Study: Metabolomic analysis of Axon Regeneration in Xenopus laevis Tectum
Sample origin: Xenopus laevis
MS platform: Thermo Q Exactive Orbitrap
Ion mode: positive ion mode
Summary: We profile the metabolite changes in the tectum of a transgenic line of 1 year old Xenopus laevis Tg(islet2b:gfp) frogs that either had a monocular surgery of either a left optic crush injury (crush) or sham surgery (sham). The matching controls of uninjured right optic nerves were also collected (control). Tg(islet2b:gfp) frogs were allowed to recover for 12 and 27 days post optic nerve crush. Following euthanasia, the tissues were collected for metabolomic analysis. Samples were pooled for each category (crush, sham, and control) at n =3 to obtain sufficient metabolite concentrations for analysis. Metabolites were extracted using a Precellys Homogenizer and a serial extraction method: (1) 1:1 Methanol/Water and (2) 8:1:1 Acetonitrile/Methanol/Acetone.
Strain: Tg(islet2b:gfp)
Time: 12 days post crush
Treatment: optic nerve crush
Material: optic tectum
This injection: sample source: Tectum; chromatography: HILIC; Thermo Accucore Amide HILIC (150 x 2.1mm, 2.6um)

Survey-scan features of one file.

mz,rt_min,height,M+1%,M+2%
115.1230,3.00,2.8e5,-,-
368.3512,3.00,2.8e5,-,-
177.0879,3.00,2.7e5,-,-
631.2995,3.00,2.7e5,-,-
363.1405,3.00,2.7e5,-,-
516.3880,3.00,2.6e5,-,-
209.2008,3.00,2.6e5,-,-
248.2004,3.00,2.5e5,-,-
372.3250,3.00,2.5e5,-,-
742.4492,3.00,2.5e5,-,-
493.3120,3.00,2.5e5,-,-
836.5198,3.00,2.5e5,-,-
242.2472,3.00,2.4e5,-,-
106.0864,3.00,2.4e5,-,-
278.2321,3.00,2.3e5,-,-
340.3566,3.00,2.3e5,-,-
537.3385,3.00,2.3e5,-,-
540.3286,3.00,2.3e5,-,-
944.5972,3.00,2.2e5,-,-
581.3641,3.00,2.2e5,-,-
508.3323,3.00,2.1e5,-,-
102.0551,3.00,2.1e5,-,-
378.2992,3.00,2.1e5,-,-
612.3668,3.00,2.0e5,-,-
79.9901,3.03,7.6e5,-,-
167.1538,3.03,5.0e5,-,-
87.0920,3.07,5.2e5,-,-
584.3547,3.08,1.2e5,-,-
114.0662,3.19,1.9e6,5,-
272.1848,3.19,1.8e6,15,-
154.0720,3.19,1.5e6,-,-
136.0615,3.19,1.4e6,-,-
318.2913,3.19,1.4e6,22,31
374.3406,3.19,1.4e6,-,-
348.3250,3.19,1.4e6,28,-
362.3042,3.19,1.2e6,28,-
141.1383,3.19,1.2e6,10,-
113.1074,3.19,1.1e6,-,-
178.0719,3.19,1.0e6,-,-
352.1814,3.19,1.0e6,-,-
285.2892,3.19,9.9e5,-,-
271.2736,3.19,9.1e5,18,-
324.1502,3.19,8.7e5,-,-
314.3043,3.19,8.2e5,-,-
230.2472,3.19,8.1e5,-,-
337.2395,3.19,8.1e5,-,-
256.1747,3.19,7.7e5,10,-
299.3048,3.19,7.7e5,25,-
316.2110,3.19,7.6e5,-,-
313.3203,3.19,7.6e5,-,-
139.1227,3.19,6.9e5,-,-
79.9902,3.19,6.8e5,-,-
95.0607,3.19,6.7e5,-,-
272.2576,3.19,6.3e5,-,-
258.2784,3.19,6.3e5,-,-
87.0920,3.19,6.1e5,-,-
305.1561,3.19,6.0e5,-,-
236.1499,3.19,5.9e5,-,-
138.0488,3.19,5.4e5,-,-
229.1330,3.19,5.0e5,-,-
88.1125,3.19,4.8e5,-,-
118.0863,3.19,4.6e5,-,-
981.5214,3.19,4.5e5,38,18
240.1799,3.19,4.4e5,-,-
937.4954,3.19,4.4e5,34,-
118.1226,3.19,4.4e5,-,-
261.1301,3.19,4.3e5,-,-
286.3095,3.19,4.2e5,-,-
349.1822,3.19,4.1e5,-,-
119.0854,3.19,4.0e5,-,-
390.3354,3.19,3.9e5,-,-
453.2083,3.19,3.9e5,-,-
409.1823,3.19,3.8e5,-,-
308.2422,3.19,3.7e5,-,-
497.2344,3.19,3.7e5,-,-
166.0720,3.19,3.6e5,-,-
212.1487,3.19,3.6e5,-,-
365.1562,3.19,3.5e5,-,-
349.2126,3.19,3.5e5,-,-
326.3772,3.19,3.5e5,-,-
111.0917,3.19,3.4e5,-,-
210.1346,3.19,3.4e5,-,-
270.2784,3.19,3.3e5,-,-
69.0453,3.19,3.2e5,-,-
243.1485,3.19,3.2e5,-,-
368.4240,3.19,3.2e5,-,-
273.1664,3.19,3.1e5,-,-
91.0545,3.19,3.1e5,-,-
159.0274,3.19,3.0e5,-,-
364.3198,3.19,3.0e5,-,-
208.1174,3.19,2.9e5,-,-
312.2887,3.19,2.9e5,33,-
334.2730,3.19,2.8e5,-,-
376.3562,3.19,2.8e5,35,-
195.1222,3.19,2.7e5,-,-
285.3273,3.19,2.7e5,-,-
155.1175,3.19,2.7e5,-,-
186.1484,3.19,2.7e5,-,-
437.2345,3.19,2.6e5,-,-
366.2910,3.19,2.6e5,-,-
316.3201,3.19,2.5e5,30,-
251.1846,3.19,2.5e5,-,-
321.1300,3.19,2.5e5,-,-
175.0013,3.19,2.5e5,-,-
388.3925,3.19,2.4e5,-,-
585.2867,3.19,2.3e5,-,-
878.5663,3.19,2.3e5,58,-
193.1331,3.19,2.3e5,-,-
849.4433,3.19,2.3e5,-,-
345.2302,3.19,2.3e5,-,-
965.5476,3.19,2.2e5,51,-
97.0763,3.19,2.2e5,-,-
342.3358,3.19,2.2e5,-,-
332.3226,3.19,2.2e5,33,-
270.3147,3.19,2.2e5,-,-
127.1228,3.19,2.2e5,-,-
332.3200,3.19,2.2e5,-,-
209.1643,3.19,2.1e5,-,-
635.3650,3.19,2.1e5,-,-
296.2939,3.19,2.1e5,-,-
239.1482,3.19,2.1e5,-,-
717.3648,3.19,2.1e5,-,-
268.2109,3.19,2.1e5,-,-
244.2264,3.19,2.0e5,-,-
629.3128,3.19,2.0e5,-,-
344.2938,3.19,2.0e5,-,-
893.4692,3.19,2.0e5,-,-
599.3884,3.19,2.0e5,-,-
222.1694,3.19,1.9e5,-,-
312.3615,3.19,1.9e5,-,-
153.1383,3.19,1.9e5,-,-
277.1041,3.19,1.8e5,-,-
338.2598,3.19,1.8e5,-,-
344.2420,3.19,1.8e5,-,-
805.4171,3.19,1.8e5,-,-
301.2041,3.19,1.7e5,-,-
525.2868,3.19,1.7e5,-,-
606.3674,3.19,1.7e5,54,-
215.1249,3.19,1.7e5,-,-
673.3390,3.19,1.6e5,-,-
180.0585,3.19,1.6e5,-,-
336.2733,3.19,1.6e5,-,-
319.2817,3.19,1.6e5,-,-
761.3909,3.19,1.5e5,-,-
165.1383,3.19,1.4e5,-,-
133.0758,3.19,1.4e5,-,-
229.2714,3.19,1.4e5,-,-
252.1434,3.19,1.3e5,-,-
547.3543,3.19,1.3e5,-,-
158.1536,3.19,1.3e5,-,-
97.0399,3.19,1.3e5,-,-
332.2708,3.19,1.2e5,-,-
283.3182,3.22,1.3e5,-,-
597.3382,3.22,1.2e5,-,-
86.0968,3.27,1.6e6,-,-
105.0425,3.27,1.1e6,-,-
146.1172,3.27,1.1e6,-,-
102.0915,3.27,1.0e6,-,-
476.3052,3.27,7.4e5,25,-
81.0452,3.27,6.8e5,-,-
314.3043,3.27,6.7e5,17,-
95.0607,3.27,6.5e5,-,-
520.3313,3.27,6.1e5,31,-
564.3574,3.27,5.9e5,-,-
167.1539,3.27,5.8e5,-,-
282.3148,3.27,5.7e5,-,-
804.5515,3.27,5.7e5,45,-
608.3834,3.27,5.5e5,-,-
832.5827,3.27,4.7e5,56,-
696.4358,3.27,4.6e5,38,-
87.0921,3.27,4.6e5,-,-
337.2396,3.27,4.1e5,-,-
740.4616,3.27,4.1e5,46,-
79.9902,3.27,3.7e5,-,-
284.3270,3.27,3.7e5,-,-
272.2576,3.27,3.5e5,-,-
105.1105,3.27,3.0e5,-,-
330.3145,3.27,2.7e5,-,-
541.2606,3.27,2.6e5,-,-
284.3240,3.27,2.6e5,-,-
320.2939,3.27,2.6e5,-,-
69.0453,3.27,2.3e5,-,-
277.1133,3.27,2.3e5,-,-
390.3354,3.27,2.3e5,-,-
316.3201,3.27,2.1e5,-,-
132.1017,3.27,2.0e5,-,-
650.3938,3.27,1.9e5,-,-
328.2320,3.27,1.8e5,-,-
345.2301,3.27,1.8e5,-,-
653.4130,3.27,1.7e5,-,-
116.1070,3.27,1.7e5,-,-
272.2939,3.27,1.6e5,-,-
97.0763,3.27,1.6e5,-,-
88.1124,3.27,1.6e5,-,-
445.7885,3.27,1.6e5,-,-
854.5674,3.27,1.5e5,-,-
628.3808,3.27,1.5e5,44,-
114.1277,3.27,1.5e5,-,-
444.3305,3.27,1.5e5,-,-
334.2729,3.27,1.5e5,-,-
82.0530,3.27,1.3e5,-,-
336.2733,3.27,1.3e5,-,-
193.1331,3.27,1.3e5,-,-
340.3201,3.27,1.2e5,-,-
300.2888,3.27,1.2e5,-,-
314.3237,3.27,1.2e5,-,-
654.3958,3.27,1.2e5,-,-
555.3521,3.29,1.9e6,49,-
733.5551,3.29,1.4e6,19,-
780.5518,3.29,1.1e6,44,-
248.2213,3.29,9.7e5,13,-
782.5680,3.29,8.3e5,53,12
758.5674,3.29,7.2e5,-,-
285.2892,3.29,7.1e5,20,-
195.1487,3.29,6.3e5,14,-
730.5360,3.29,5.3e5,41,-
200.1655,3.29,4.9e5,-,-
324.1502,3.29,4.4e5,25,-
280.0959,3.29,3.8e5,-,-
217.1041,3.29,3.7e5,-,-
778.5359,3.29,2.7e5,43,-
834.5998,3.29,1.8e5,57,-
792.5882,3.29,1.6e5,-,-
744.5881,3.29,1.5e5,42,-
202.1796,3.29,1.5e5,-,-
144.9818,3.29,1.5e5,-,-
747.6071,3.29,1.4e5,-,-
250.2006,3.29,1.4e5,-,-
547.3543,3.29,1.3e5,-,-
378.2989,3.29,1.2e5,-,-
234.2039,3.29,1.2e5,-,-
86.0968,3.40,1.6e6,5,-
533.3389,3.40,1.6e6,56,-
256.2990,3.40,1.1e6,-,-
105.0424,3.40,1.0e6,5,-
511.3259,3.40,1.0e6,52,-
182.1032,3.40,9.4e5,-,-
807.5703,3.40,8.3e5,-,-
102.0915,3.40,7.7e5,-,-
758.5672,3.40,7.3e5,51,-
782.5677,3.40,6.5e5,45,-
960.5916,3.40,5.9e5,46,19
87.0920,3.40,5.6e5,-,-
730.5358,3.40,5.3e5,41,-
489.3128,3.40,5.2e5,59,-
154.0719,3.40,4.6e5,-,-
916.5655,3.40,4.6e5,52,13
746.6035,3.40,4.3e5,42,9
272.1847,3.40,3.5e5,-,-
299.3047,3.40,3.5e5,16,-
872.5396,3.40,3.2e5,41,12
324.1500,3.40,3.2e5,21,-
467.2998,3.40,3.1e5,37,-
79.9902,3.40,2.9e5,-,-
832.5825,3.40,2.8e5,56,-
178.0718,3.40,2.8e5,-,-
348.3249,3.40,2.7e5,-,-
734.5674,3.40,2.6e5,59,17
784.4876,3.40,2.3e5,-,-
828.5137,3.40,2.2e5,-,-
348.2092,3.40,2.1e5,31,-
809.5870,3.40,2.0e5,-,-
786.5985,3.40,1.9e5,62,-
718.5724,3.40,1.9e5,36,-
81.3937,3.40,1.8e5,-,-
229.1329,3.40,1.8e5,-,-
740.4614,3.40,1.7e5,39,-
704.5204,3.40,1.7e5,46,-
230.2471,3.40,1.6e5,-,-
88.1124,3.40,1.5e5,-,-
706.5363,3.40,1.5e5,51,-
258.2783,3.40,1.5e5,-,-
250.2005,3.40,1.4e5,-,-
115.1229,3.40,1.4e5,-,-
445.2868,3.40,1.4e5,44,-
834.5987,3.40,1.3e5,-,-
138.0488,3.40,1.3e5,-,-
744.5878,3.40,1.3e5,63,-
792.5879,3.40,1.3e5,38,-
301.3284,3.40,1.3e5,-,-
84.5083,3.40,1.3e5,-,-
650.3938,3.40,1.2e5,-,-
217.1041,3.43,1.4e5,-,-
261.1300,3.43,1.3e5,-,-
591.3805,3.43,1.2e5,-,-
599.8796,3.45,1.8e6,37,-
360.3612,3.45,1.6e6,24,4
304.2988,3.45,1.5e6,26,-
248.2212,3.45,1.2e6,14,-
298.3094,3.45,9.4e5,22,-
279.0924,3.45,9.1e5,20,-
81.0452,3.45,8.2e5,5,-
346.3092,3.45,8.1e5,22,-
300.3251,3.45,7.8e5,-,-
123.0790,3.45,6.3e5,-,-
130.1588,3.45,5.0e5,-,-
113.1073,3.45,4.3e5,-,-
556.3551,3.45,4.1e5,-,-
136.0615,3.45,4.0e5,-,-
125.1072,3.45,4.0e5,-,-
344.2267,3.45,3.8e5,-,-
285.2891,3.45,3.6e5,17,-
388.2527,3.45,3.5e5,-,-
271.2734,3.45,3.4e5,19,-
432.2789,3.45,3.4e5,-,-
300.2007,3.45,3.3e5,-,-
195.1487,3.45,3.3e5,16,-
476.3050,3.45,3.2e5,19,-
101.1156,3.45,3.1e5,-,-
314.3042,3.45,2.9e5,23,-
318.2911,3.45,2.9e5,26,23
200.1654,3.45,2.8e5,-,-
139.1226,3.45,2.7e5,-,-
374.3404,3.45,2.7e5,24,-
219.1485,3.45,2.7e5,-,-
313.3202,3.45,2.6e5,16,-
114.0662,3.45,2.6e5,-,-
146.1172,3.45,2.6e5,-,-
520.3312,3.45,2.5e5,28,-
608.3832,3.45,2.3e5,34,-
564.3572,3.45,2.2e5,31,-
256.1746,3.45,2.2e5,-,-
652.4093,3.45,2.1e5,36,-
210.1482,3.45,2.0e5,-,-
212.1486,3.45,2.0e5,-,-
202.1795,3.45,2.0e5,-,-
696.4355,3.45,1.9e5,-,-
352.1812,3.45,1.9e5,24,-
233.2005,3.45,1.9e5,-,-
182.1899,3.45,1.9e5,-,-
236.1499,3.45,1.9e5,-,-
118.1226,3.45,1.8e5,-,-
257.3023,3.45,1.8e5,-,-
222.1693,3.45,1.8e5,-,-
308.2421,3.45,1.7e5,-,-
205.0788,3.45,1.7e5,-,-
362.3040,3.45,1.7e5,-,-
228.2679,3.45,1.7e5,-,-
337.2394,3.45,1.6e5,-,-
155.1174,3.45,1.6e5,-,-
240.1798,3.45,1.5e5,-,-
576.4087,3.45,1.5e5,41,-
167.1538,3.45,1.5e5,-,-
196.2054,3.45,1.5e5,-,-
316.2108,3.45,1.5e5,-,-
272.2575,3.45,1.5e5,-,-
532.3826,3.45,1.4e5,-,-
316.3200,3.45,1.4e5,-,-
282.3146,3.45,1.4e5,-,-
620.4349,3.45,1.3e5,35,-
305.1559,3.45,1.3e5,-,-
378.1968,3.45,1.2e5,34,-
74.0969,3.50,1.9e6,-,-
86.0968,3.54,1.3e6,6,-
141.1382,3.54,1.2e6,11,-
304.2987,3.54,1.2e6,19,-
248.2212,3.54,1.1e6,13,-
360.3610,3.54,1.1e6,31,-
105.0424,3.54,1.0e6,-,-
256.2989,3.54,8.9e5,-,-
87.0920,3.54,8.6e5,-,-
182.1031,3.54,8.5e5,9,-
279.0923,3.54,8.3e5,19,-
298.3093,3.54,7.4e5,22,-
219.1485,3.54,6.5e5,11,-
346.3092,3.54,5.4e5,29,-
960.5913,3.54,4.0e5,57,15
154.0719,3.54,4.0e5,-,-
388.2526,3.54,3.6e5,-,-
344.2266,3.54,3.5e5,15,-
271.2733,3.54,3.4e5,-,-
432.2788,3.54,3.4e5,-,-
916.5653,3.54,3.3e5,42,-
71.4886,3.54,3.3e5,-,-
657.4195,3.54,3.2e5,65,-
195.1486,3.54,3.1e5,-,-
210.1482,3.54,3.0e5,-,-
635.4063,3.54,3.0e5,58,-
69.0427,3.54,3.0e5,-,-
476.3048,3.54,2.9e5,-,-
600.8825,3.54,2.8e5,-,-
679.4327,3.54,2.7e5,54,-
872.5393,3.54,2.7e5,41,-
324.1500,3.54,2.7e5,-,-
79.9901,3.54,2.7e5,-,-
520.3309,3.54,2.6e5,-,-
564.3570,3.54,2.4e5,19,-
613.3932,3.54,2.3e5,51,-
97.0762,3.54,2.3e5,-,-
200.1653,3.54,2.3e5,-,-
115.1229,3.54,2.3e5,-,-
286.3368,3.54,2.3e5,-,-
784.4877,3.54,2.2e5,31,-
202.1795,3.54,2.1e5,-,-
348.3248,3.54,2.0e5,30,-
608.3829,3.54,2.0e5,-,-
126.1275,3.54,2.0e5,-,-
71.5443,3.54,1.9e5,-,-
828.5134,3.54,1.9e5,33,-
696.4353,3.54,1.9e5,-,-
